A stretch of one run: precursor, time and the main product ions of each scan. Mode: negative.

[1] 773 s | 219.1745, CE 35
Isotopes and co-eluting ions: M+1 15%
> 219.175;999
> 157.013;6
> 131.012;49

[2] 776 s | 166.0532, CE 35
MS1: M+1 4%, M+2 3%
> 166.053;999
> 122.965;39
> 80.964;31
> 79.956;399
> 68.994;140

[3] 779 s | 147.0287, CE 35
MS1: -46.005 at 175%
> 147.029;999
> 128.922;520
> 85.028;660
> 66.984;416

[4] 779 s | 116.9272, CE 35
> 116.927;999
> 99.924;183
> 74.992;13
> 73.028;126
> 72.968;22
> 60.992;48

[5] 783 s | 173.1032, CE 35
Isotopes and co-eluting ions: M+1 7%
> 173.103;48
> 131.081;999

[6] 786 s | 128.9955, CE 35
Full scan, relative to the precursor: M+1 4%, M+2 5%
> 128.995;999
> 111.043;44
> 85.028;129
> 68.994;749
> 58.992;761

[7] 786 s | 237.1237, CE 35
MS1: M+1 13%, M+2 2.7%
> 237.124;999
> 193.134;209
> 166.053;376
> 158.924;40
> 121.028;40
> 116.927;74
> 78.958;46
> 61.028;50
> 59.012;57

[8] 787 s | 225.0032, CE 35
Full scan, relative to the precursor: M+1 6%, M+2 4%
> 198.936;214
> 181.013;150
> 163.002;189
> 138.018;190
> 137.034;50
> 137.023;237
> 130.991;57
> 119.012;63
> 94.028;57
> 93.033;999

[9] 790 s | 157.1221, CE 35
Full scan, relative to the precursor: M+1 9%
> 157.122;999
> 113.097;36
> 113.060;127
> 97.064;38
> 90.970;659
> 78.958;137

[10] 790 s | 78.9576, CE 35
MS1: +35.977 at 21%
> 78.958;999
> 60.992;10

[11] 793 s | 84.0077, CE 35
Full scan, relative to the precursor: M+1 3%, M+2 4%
> 77.544;926
> 70.871;875
> 70.667;948
> 60.234;999
> 56.066;915

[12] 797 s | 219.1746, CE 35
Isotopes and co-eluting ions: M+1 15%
> 219.175;999
> 131.012;21
> 78.958;9

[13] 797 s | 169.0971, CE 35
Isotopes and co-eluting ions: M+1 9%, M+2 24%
> 169.097;999
> 142.028;59
> 125.096;190

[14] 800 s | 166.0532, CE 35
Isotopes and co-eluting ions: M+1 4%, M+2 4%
> 166.053;999
> 122.965;40
> 80.964;35
> 79.956;348
> 68.994;135

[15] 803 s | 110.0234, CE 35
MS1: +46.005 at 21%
> 84.289;689
> 83.049;999
> 80.383;644
> 66.685;692
> 66.681;664
> 66.641;575
> 62.050;698
> 61.530;637
> 60.860;579
> 57.269;780
> 52.889;603

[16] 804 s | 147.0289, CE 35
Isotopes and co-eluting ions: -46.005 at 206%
> 147.028;999
> 87.007;566
> 85.028;312
> 81.012;265
> 62.964;249

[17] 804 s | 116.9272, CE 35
> 116.927;999
> 99.924;175
> 99.007;8
> 74.992;7
> 73.028;129
> 72.968;23
> 60.992;76
> 59.012;19

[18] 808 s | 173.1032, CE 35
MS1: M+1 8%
> 173.103;54
> 154.959;267
> 154.946;57
> 131.081;999

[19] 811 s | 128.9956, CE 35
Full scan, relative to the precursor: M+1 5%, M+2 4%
> 128.995;999
> 85.028;132
> 68.994;700
> 58.992;862

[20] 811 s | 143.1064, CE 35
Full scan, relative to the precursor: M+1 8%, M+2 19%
> 143.106;385
> 99.924;999
> 99.044;60
> 78.999;73
> 76.990;63

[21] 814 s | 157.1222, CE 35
> 157.122;999
> 113.059;87
> 90.970;936
> 78.958;255
> 74.992;73

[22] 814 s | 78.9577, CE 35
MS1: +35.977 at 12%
> 78.958;999
> 60.992;8

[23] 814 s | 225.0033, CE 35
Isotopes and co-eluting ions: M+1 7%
> 225.003;100
> 198.935;748
> 181.013;545
> 163.002;114
> 153.018;53
> 137.023;999
> 130.991;56
> 119.013;57
> 93.033;956
> 92.994;57
> 75.023;40

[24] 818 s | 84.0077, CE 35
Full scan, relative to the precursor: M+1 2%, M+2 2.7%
> 77.663;926
> 71.562;820
> 71.432;999
> 66.624;879
> 53.302;671

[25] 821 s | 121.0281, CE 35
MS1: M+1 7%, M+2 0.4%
> 121.028;999
> 108.020;31
> 94.992;276
> 93.033;107

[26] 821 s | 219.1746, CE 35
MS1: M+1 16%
> 219.175;999
> 131.012;6
> 78.958;10

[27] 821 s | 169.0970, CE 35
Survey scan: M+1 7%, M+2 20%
> 169.097;999
> 128.825;56
> 125.096;198
> 78.958;74
> 65.912;55
> 59.963;50

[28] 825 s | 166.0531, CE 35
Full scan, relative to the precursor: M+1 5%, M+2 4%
> 166.053;999
> 122.966;33
> 80.964;28
> 79.956;361
> 68.994;141

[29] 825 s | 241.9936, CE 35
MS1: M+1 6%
> 223.955;57
> 154.013;514
> 110.023;686
> 66.033;999

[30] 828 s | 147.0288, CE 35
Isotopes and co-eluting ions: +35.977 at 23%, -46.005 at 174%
> 147.028;999
> 140.979;335
> 127.976;380
> 58.004;282

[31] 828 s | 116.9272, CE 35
> 116.927;999
> 99.924;153
> 99.007;10
> 74.992;8
> 73.028;135
> 72.968;22
> 71.049;9
> 60.992;65
> 59.057;8
> 59.012;12

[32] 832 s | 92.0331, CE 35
> 92.033;999
> 75.989;232
> 73.010;162
> 72.045;97

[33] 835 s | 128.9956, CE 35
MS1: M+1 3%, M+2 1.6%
> 128.995;999
> 85.028;115
> 68.994;680
> 58.992;805

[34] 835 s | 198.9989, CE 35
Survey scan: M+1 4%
> 180.955;47
> 176.941;45
> 146.986;141
> 128.995;999
> 78.958;67
> 68.994;246
> 58.992;227

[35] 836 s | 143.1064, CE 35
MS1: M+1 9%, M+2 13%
> 143.106;528
> 99.924;999
> 99.044;54
> 78.999;87
> 76.990;95

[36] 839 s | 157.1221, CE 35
> 157.122;871
> 113.059;89
> 90.970;999
> 78.958;237
> 74.992;62

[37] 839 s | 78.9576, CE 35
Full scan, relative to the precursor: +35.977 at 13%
> 78.958;999
> 61.894;7
> 53.893;6
> 53.068;6

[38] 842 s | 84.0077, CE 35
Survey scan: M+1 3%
> 63.602;939
> 63.518;947
> 63.398;999
> 62.055;843
> 59.779;868

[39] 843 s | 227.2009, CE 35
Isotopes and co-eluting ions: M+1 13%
> 227.201;999
> 66.983;45

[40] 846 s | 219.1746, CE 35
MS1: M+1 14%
> 219.175;999
> 174.981;40
> 78.958;8

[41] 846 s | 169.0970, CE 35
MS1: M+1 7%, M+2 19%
> 169.097;999
> 146.936;93
> 142.122;93
> 125.096;193
> 71.012;102
> 54.054;76
> 51.983;60

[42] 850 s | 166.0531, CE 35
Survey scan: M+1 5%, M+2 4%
> 166.053;999
> 122.966;30
> 80.964;25
> 79.956;349
> 68.994;115

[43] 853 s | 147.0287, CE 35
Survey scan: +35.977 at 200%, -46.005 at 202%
> 147.027;999
> 94.131;397
> 92.894;342
> 87.007;544
> 85.028;665
> 80.881;401
> 78.958;643
> 59.895;466

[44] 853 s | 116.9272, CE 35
> 116.927;999
> 99.924;170
> 74.993;15
> 73.080;9
> 73.028;174
> 72.968;46
> 71.049;14
> 60.992;88
> 59.012;19

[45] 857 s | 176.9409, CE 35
> 176.941;999
> 158.924;105
> 154.959;104
> 78.958;759
> 63.957;44

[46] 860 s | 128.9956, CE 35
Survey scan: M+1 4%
> 128.995;999
> 85.028;168
> 68.994;631
> 58.992;797

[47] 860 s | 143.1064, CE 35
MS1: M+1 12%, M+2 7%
> 143.106;999
> 125.059;52
> 99.924;925
> 99.043;65
> 78.998;182
> 76.990;157

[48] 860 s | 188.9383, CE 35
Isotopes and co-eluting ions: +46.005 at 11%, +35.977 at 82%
> 188.938;999
> 148.961;111
> 114.964;164
> 111.900;67
> 72.951;54
> 59.984;104
> 56.994;565

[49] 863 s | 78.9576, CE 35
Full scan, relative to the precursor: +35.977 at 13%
> 78.958;999
> 58.932;8

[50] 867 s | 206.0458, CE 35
> 188.938;49
> 166.053;999
> 79.956;59
> 74.993;49

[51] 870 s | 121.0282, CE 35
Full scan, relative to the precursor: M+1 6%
> 121.028;999
> 108.021;22
> 94.992;352
> 94.877;14
> 93.033;102

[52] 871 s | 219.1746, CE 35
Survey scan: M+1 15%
> 219.175;999
> 78.958;18

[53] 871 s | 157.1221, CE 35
> 157.122;842
> 133.017;40
> 113.059;90
> 90.970;999
> 78.958;234
> 74.992;68

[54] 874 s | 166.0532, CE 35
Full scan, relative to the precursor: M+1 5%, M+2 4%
> 166.053;999
> 140.976;19
> 122.966;34
> 80.964;28
> 79.956;359
> 68.994;117

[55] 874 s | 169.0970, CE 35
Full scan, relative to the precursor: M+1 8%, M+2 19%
> 169.097;999
> 142.122;96
> 125.096;172
> 95.089;58
> 80.954;53
> 78.958;131
> 71.012;54

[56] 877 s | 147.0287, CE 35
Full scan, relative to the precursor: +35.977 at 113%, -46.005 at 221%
> 147.028;999
> 135.940;445
> 100.086;384
> 92.013;435
> 87.007;438
> 85.028;387

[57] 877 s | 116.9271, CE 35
> 116.927;999
> 99.924;185
> 74.992;21
> 73.028;167
> 72.968;52
> 67.947;8
> 66.911;9
> 60.992;130
> 59.012;17
> 55.085;8

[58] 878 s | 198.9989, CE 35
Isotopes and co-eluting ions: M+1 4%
> 176.941;55
> 154.959;48
> 146.986;135
> 128.995;999
> 78.957;106
> 68.994;220
> 58.992;188

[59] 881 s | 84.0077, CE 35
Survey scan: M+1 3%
> 67.050;904
> 65.424;766
> 62.213;811
> 53.665;999

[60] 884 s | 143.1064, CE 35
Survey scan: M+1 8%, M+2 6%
> 143.106;801
> 99.924;999
> 99.044;44
> 83.049;48
> 78.999;126
> 76.990;201

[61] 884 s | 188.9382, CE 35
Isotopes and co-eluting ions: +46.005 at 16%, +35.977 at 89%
> 188.938;999
> 148.961;196
> 146.186;55
> 114.964;150
> 59.984;98
> 56.994;695
> 53.998;51

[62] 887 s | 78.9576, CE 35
> 78.958;999
> 60.991;11
> 53.974;8

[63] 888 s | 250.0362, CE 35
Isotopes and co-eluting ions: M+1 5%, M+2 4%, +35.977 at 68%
> 166.053;999
> 162.019;52
> 118.029;79

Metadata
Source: Mus musculus
Acquired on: Thermo Q Exactive Orbitrap
Material: fetal heart
Genotype: Akita diabetic dam
Time: embryonic day 10
Health: diabetic pregnancy (hyperglycemic)
Treatment: 13C-glucose infusion of dam for 3 hours
Title: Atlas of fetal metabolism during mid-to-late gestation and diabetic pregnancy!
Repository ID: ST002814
